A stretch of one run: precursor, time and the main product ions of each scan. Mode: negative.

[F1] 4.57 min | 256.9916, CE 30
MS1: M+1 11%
59.013: 100, 132.984: 66, 131.002: 49, 83.048: 39, 156.984: 36, 130.949: 22, 174.991: 13

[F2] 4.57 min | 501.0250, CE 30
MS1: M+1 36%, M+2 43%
217.002: 100, 359.017: 35, 201.025: 33, 412.887: 11, 59.013: 8

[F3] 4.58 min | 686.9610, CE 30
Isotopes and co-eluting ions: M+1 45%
677.929: 100

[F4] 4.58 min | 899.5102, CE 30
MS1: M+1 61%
899.523: 100

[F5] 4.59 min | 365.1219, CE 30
201.021: 100, 282.925: 82, 332.071: 55, 59.015: 48, 265.139: 30, 125.026: 14, 61.987: 10

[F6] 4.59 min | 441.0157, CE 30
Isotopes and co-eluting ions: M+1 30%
217.003: 100, 201.023: 26, 308.055: 4

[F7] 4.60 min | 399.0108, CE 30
317.009: 100, 272.964: 97, 159.014: 94, 217.008: 79, 256.985: 53, 216.996: 41, 301.022: 41, 213.129: 34, 325.221: 34, 298.997: 32, 59.016: 32, 272.919: 31, 89.026: 26, 316.960: 25, 179.059: 19, 85.029: 17, 71.015: 16, 119.036: 15, 113.027: 15, 174.993: 12, 336.903: 9

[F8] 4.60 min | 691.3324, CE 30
647.307: 100, 691.335: 95, 590.275: 6, 647.259: 4

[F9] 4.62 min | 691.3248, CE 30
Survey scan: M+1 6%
647.307: 100, 590.281: 13, 673.329: 11, 613.012: 6

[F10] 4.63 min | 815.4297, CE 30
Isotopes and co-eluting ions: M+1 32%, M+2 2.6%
559.193: 100, 577.187: 24, 397.136: 17, 797.805: 8, 755.207: 5, 559.152: 4

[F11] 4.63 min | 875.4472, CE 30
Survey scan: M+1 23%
815.436: 100, 559.191: 13

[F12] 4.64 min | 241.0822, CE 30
158.961: 100, 59.014: 96, 114.970: 63, 99.949: 50, 159.015: 31, 41.998: 23, 186.039: 21, 115.027: 17, 114.950: 10, 98.995: 8, 61.991: 7, 42.004: 4

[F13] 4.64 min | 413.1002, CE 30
61.989: 100, 59.013: 8

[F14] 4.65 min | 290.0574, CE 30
46.997: 100, 148.047: 38, 61.991: 25, 226.043: 24, 153.999: 20

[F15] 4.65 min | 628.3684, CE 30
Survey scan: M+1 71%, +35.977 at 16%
628.368: 100, 584.341: 19, 94.981: 2

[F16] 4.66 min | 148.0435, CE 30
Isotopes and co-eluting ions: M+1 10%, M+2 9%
46.997: 100

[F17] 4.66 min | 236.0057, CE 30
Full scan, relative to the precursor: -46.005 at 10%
61.988: 100, 154.019: 39, 136.996: 18

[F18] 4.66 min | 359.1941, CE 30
217.003: 100, 59.014: 40, 201.024: 32, 173.013: 21, 156.980: 4

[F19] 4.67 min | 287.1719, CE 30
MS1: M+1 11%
227.202: 100, 245.153: 39, 131.082: 38, 58.044: 25, 200.991: 24, 173.105: 22, 112.083: 18, 129.109: 9

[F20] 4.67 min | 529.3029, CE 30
485.269: 100, 511.291: 14, 469.046: 10, 485.314: 5

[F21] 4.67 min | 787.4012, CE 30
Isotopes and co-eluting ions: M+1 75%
787.396: 100, 559.188: 72, 559.171: 53, 397.125: 21, 577.181: 13, 397.145: 10

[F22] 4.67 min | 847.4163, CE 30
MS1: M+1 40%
787.401: 100, 559.183: 16, 577.200: 8, 787.440: 5

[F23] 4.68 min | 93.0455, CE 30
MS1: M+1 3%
40.022: 100

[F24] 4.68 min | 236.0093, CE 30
154.024: 100, 162.960: 60, 94.981: 56, 61.988: 56

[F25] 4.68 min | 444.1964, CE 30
400.223: 100, 302.023: 76, 414.242: 64, 400.236: 38, 239.141: 29, 61.986: 15

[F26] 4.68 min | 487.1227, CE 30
154.017: 100, 369.005: 7, 450.939: 6, 147.029: 5

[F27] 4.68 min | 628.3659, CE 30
628.370: 100, 94.977: 1

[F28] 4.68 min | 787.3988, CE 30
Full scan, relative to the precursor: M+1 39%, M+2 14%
787.403: 100, 559.187: 43, 577.210: 8, 559.156: 4

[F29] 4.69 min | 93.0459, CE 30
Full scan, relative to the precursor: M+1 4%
40.020: 100

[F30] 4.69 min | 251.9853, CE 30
134.942: 100, 154.015: 48, 148.959: 14, 201.954: 8, 178.933: 7

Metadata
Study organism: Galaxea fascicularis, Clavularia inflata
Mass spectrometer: ABI Sciex 6600 TripleTOF
Preparation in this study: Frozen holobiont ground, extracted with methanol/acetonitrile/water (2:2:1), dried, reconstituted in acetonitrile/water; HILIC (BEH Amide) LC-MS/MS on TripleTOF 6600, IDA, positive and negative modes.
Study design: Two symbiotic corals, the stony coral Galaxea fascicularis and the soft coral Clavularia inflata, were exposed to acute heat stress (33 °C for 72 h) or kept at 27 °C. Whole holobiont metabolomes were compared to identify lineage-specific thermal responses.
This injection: time: 72 h; material: whole coral holobiont; method: HILIC, negative mode; treatment: control (27 °C)
Study: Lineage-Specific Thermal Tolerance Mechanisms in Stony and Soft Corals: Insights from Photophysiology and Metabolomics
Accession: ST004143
